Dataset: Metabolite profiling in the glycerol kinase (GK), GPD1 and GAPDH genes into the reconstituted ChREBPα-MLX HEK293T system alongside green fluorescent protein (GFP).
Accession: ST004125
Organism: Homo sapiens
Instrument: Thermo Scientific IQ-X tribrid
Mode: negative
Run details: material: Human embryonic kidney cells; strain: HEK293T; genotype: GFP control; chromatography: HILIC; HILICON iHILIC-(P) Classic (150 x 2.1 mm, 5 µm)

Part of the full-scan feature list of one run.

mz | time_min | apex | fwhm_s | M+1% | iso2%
188.939 | 16.05 | 3.6e4 | 8 | - | -
228.932 | 16.05 | 3.2e4 | 7 | - | -
350.870 | 16.05 | 1.5e4 | 10 | - | -
95.980 | 16.07 | 6.1e4 | 68 | - | -
265.148 | 16.16 | 6.1e4 | 155 | - | -
188.939 | 16.18 | 1.9e4 | 11 | - | -
228.932 | 16.18 | 1.5e4 | 11 | - | -
134.047 | 16.24 | 1.7e5 | 24 | - | -
126.031 | 16.26 | 5.3e4 | 29 | - | -
116.072 | 16.32 | 9.1e4 | 161 | - | -
121.041 | 16.34 | 8.1e4 | 103 | - | -
115.004 | 16.34 | 1.6e4 | 23 | - | -
248.973 | 16.37 | 4.7e4 | 160 | - | -
134.047 | 16.40 | 1.7e5 | 11 | - | -
166.054 | 16.40 | 4.2e4 | 156 | - | -
306.076 | 16.40 | 3.0e4 | 158 | - | -
122.967 | 16.45 | 1.0e5 | 7 | - | -
166.957 | 16.45 | 5.5e4 | 7 | - | -
162.960 | 16.45 | 4.8e4 | 7 | - | -
188.939 | 16.45 | 4.0e4 | 7 | - | -
310.877 | 16.45 | 2.4e4 | 8 | - | -
88.040 | 16.48 | 1.9e5 | 10 | - | -
116.928 | 16.48 | 4.6e4 | 137 | - | -
120.972 | 16.48 | 2.5e4 | 160 | - | -
112.986 | 16.51 | 8.9e4 | 119 | - | -
122.967 | 16.62 | 1.2e5 | 7 | - | -
162.960 | 16.62 | 9.2e4 | 7 | - | -
244.905 | 16.62 | 5.7e4 | 7 | - | -
228.932 | 16.62 | 5.6e4 | 11 | - | -
188.939 | 16.62 | 4.8e4 | 7 | - | -
166.957 | 16.62 | 4.6e4 | 7 | - | -
310.877 | 16.62 | 3.5e4 | 7 | - | -
212.075 | 16.62 | 2.6e4 | 163 | - | -
178.934 | 16.62 | 2.4e4 | 7 | - | -
350.870 | 16.62 | 2.1e4 | 13 | - | -
432.815 | 16.62 | 1.5e4 | 11 | - | -
96.977 | 16.67 | 3.6e4 | 62 | - | -
134.047 | 16.72 | 1.7e5 | 28 | - | -
126.031 | 16.72 | 5.5e4 | 21 | - | -
94.993 | 16.75 | 2.2e5 | 125 | - | -
157.062 | 16.75 | 3.6e4 | 158 | 9 | -
143.035 | 16.75 | 1.5e4 | 161 | - | -
180.840 | 16.81 | 2.1e4 | 156 | - | -
166.957 | 16.83 | 3.3e4 | 7 | - | -
162.960 | 16.83 | 3.1e4 | 7 | - | -
188.939 | 16.83 | 2.3e4 | 7 | - | -
310.877 | 16.83 | 1.9e4 | 8 | - | -
228.931 | 16.83 | 1.8e4 | 8 | - | -
179.056 | 16.86 | 1.2e5 | 161 | - | -
101.024 | 17.02 | 9.2e4 | 42 | - | -
91.040 | 17.02 | 3.0e4 | 160 | - | -
166.957 | 17.05 | 2.0e4 | 7 | - | -
188.939 | 17.05 | 1.6e4 | 11 | - | -
96.977 | 17.08 | 3.8e4 | 60 | - | -
176.843 | 17.08 | 3.5e4 | 156 | - | -
91.030 | 17.08 | 2.9e4 | 161 | - | -
115.059 | 17.08 | 2.0e4 | 161 | - | -
89.022 | 17.10 | 2.2e4 | 36 | - | -
91.029 | 17.10 | 1.8e4 | 158 | - | -
91.022 | 17.13 | 2.6e4 | 161 | - | -
164.071 | 17.13 | 2.1e4 | 161 | - | -
90.028 | 17.19 | 9.2e4 | 50 | - | -
121.041 | 17.19 | 7.7e4 | 15 | - | -
178.843 | 17.19 | 2.4e4 | 155 | - | -
283.264 | 17.19 | 1.9e4 | 158 | - | -
161.045 | 17.21 | 3.4e4 | 160 | - | -
135.045 | 17.21 | 2.7e4 | 161 | - | -
115.040 | 17.21 | 2.6e4 | 160 | - | -
309.170 | 17.21 | 1.4e4 | 137 | - | -
118.051 | 17.24 | 1.2e5 | 160 | - | -
101.024 | 17.29 | 8.9e4 | 7 | - | -
172.970 | 17.29 | 1.8e4 | 137 | - | -
98.967 | 17.32 | 7.4e4 | 156 | - | -
95.980 | 17.32 | 6.2e4 | 65 | - | -
129.039 | 17.32 | 1.7e4 | 156 | - | -
84.009 | 17.32 | 1.6e4 | 161 | - | -
126.031 | 17.35 | 5.7e4 | 28 | - | -
94.993 | 17.43 | 2.1e5 | 8 | - | -
94.983 | 17.43 | 2.6e4 | 158 | - | -
308.186 | 17.43 | 1.5e4 | 156 | - | -
96.970 | 17.48 | 2.2e5 | 158 | - | -
101.024 | 17.48 | 8.9e4 | 13 | - | -
90.971 | 17.54 | 3.2e4 | 155 | - | -
129.056 | 17.54 | 2.4e4 | 156 | - | -
130.051 | 17.57 | 2.8e4 | 160 | - | -
101.061 | 17.57 | 2.3e4 | 161 | - | -
157.123 | 17.57 | 1.5e4 | 161 | - | -
172.958 | 17.59 | 8.6e4 | 135 | - | -
142.051 | 17.59 | 5.5e4 | 160 | - | -
194.906 | 17.62 | 5.0e4 | 120 | - | -
123.045 | 17.62 | 2.2e4 | 161 | - | -
88.040 | 17.65 | 2.0e5 | 7 | - | -
94.984 | 17.65 | 1.5e4 | 158 | - | -
134.895 | 17.67 | 1.7e4 | 120 | - | -
99.009 | 17.67 | 1.5e4 | 160 | - | -
127.015 | 17.70 | 4.2e4 | 155 | - | -
100.040 | 17.70 | 3.6e4 | 160 | - | -
126.031 | 17.73 | 5.8e4 | 20 | - | -
137.035 | 17.73 | 1.6e4 | 156 | - | -
74.025 | 17.76 | 1.5e5 | 160 | - | -
124.040 | 17.76 | 3.9e4 | 161 | - | -
110.025 | 17.76 | 2.6e4 | 158 | - | -
85.029 | 17.76 | 2.4e4 | 160 | - | -
112.054 | 17.76 | 1.4e4 | 49 | - | -
116.035 | 17.78 | 3.3e4 | 158 | 11 | -
74.994 | 17.78 | 2.8e4 | 155 | - | -
154.947 | 17.81 | 2.2e4 | 137 | - | -
165.019 | 17.84 | 4.5e4 | 137 | - | -
93.034 | 17.84 | 2.9e4 | 161 | - | -
97.041 | 17.84 | 2.7e4 | 160 | - | -
87.009 | 17.86 | 7.7e4 | 158 | - | -
89.027 | 17.86 | 6.4e4 | 24 | - | -
75.009 | 17.86 | 3.9e4 | 158 | - | -
87.045 | 17.86 | 2.1e4 | 161 | - | -
88.004 | 17.86 | 1.5e4 | 160 | - | -
101.024 | 17.89 | 9.4e4 | 26 | 7 | -
102.020 | 17.89 | 5.4e4 | 160 | - | -
113.024 | 17.89 | 2.0e4 | 161 | - | -
134.047 | 17.92 | 1.8e5 | 62 | - | -
255.233 | 17.92 | 4.0e4 | 161 | - | -
127.051 | 17.92 | 3.1e4 | 160 | - | -
122.025 | 17.92 | 3.1e4 | 160 | - | -
123.056 | 17.92 | 1.7e4 | 160 | - | -
111.009 | 17.92 | 1.4e4 | 156 | - | -
121.029 | 17.95 | 7.9e4 | 160 | - | -
121.041 | 17.95 | 7.6e4 | 46 | - | -
109.041 | 17.95 | 6.0e4 | 78 | - | -
112.040 | 17.95 | 3.8e4 | 160 | - | -
140.996 | 17.95 | 2.9e4 | 156 | - | -
125.035 | 17.95 | 2.6e4 | 120 | - | -
126.905 | 17.97 | 1.1e5 | 116 | - | -
96.009 | 17.97 | 6.4e4 | 163 | - | -
102.056 | 17.97 | 5.1e4 | 161 | - | -
83.025 | 17.97 | 4.0e4 | 60 | - | -
86.025 | 17.97 | 3.6e4 | 155 | - | -
239.140 | 17.97 | 3.3e4 | 137 | - | -
94.030 | 17.97 | 2.5e4 | 160 | - | -
140.046 | 17.97 | 1.6e4 | 160 | - | -
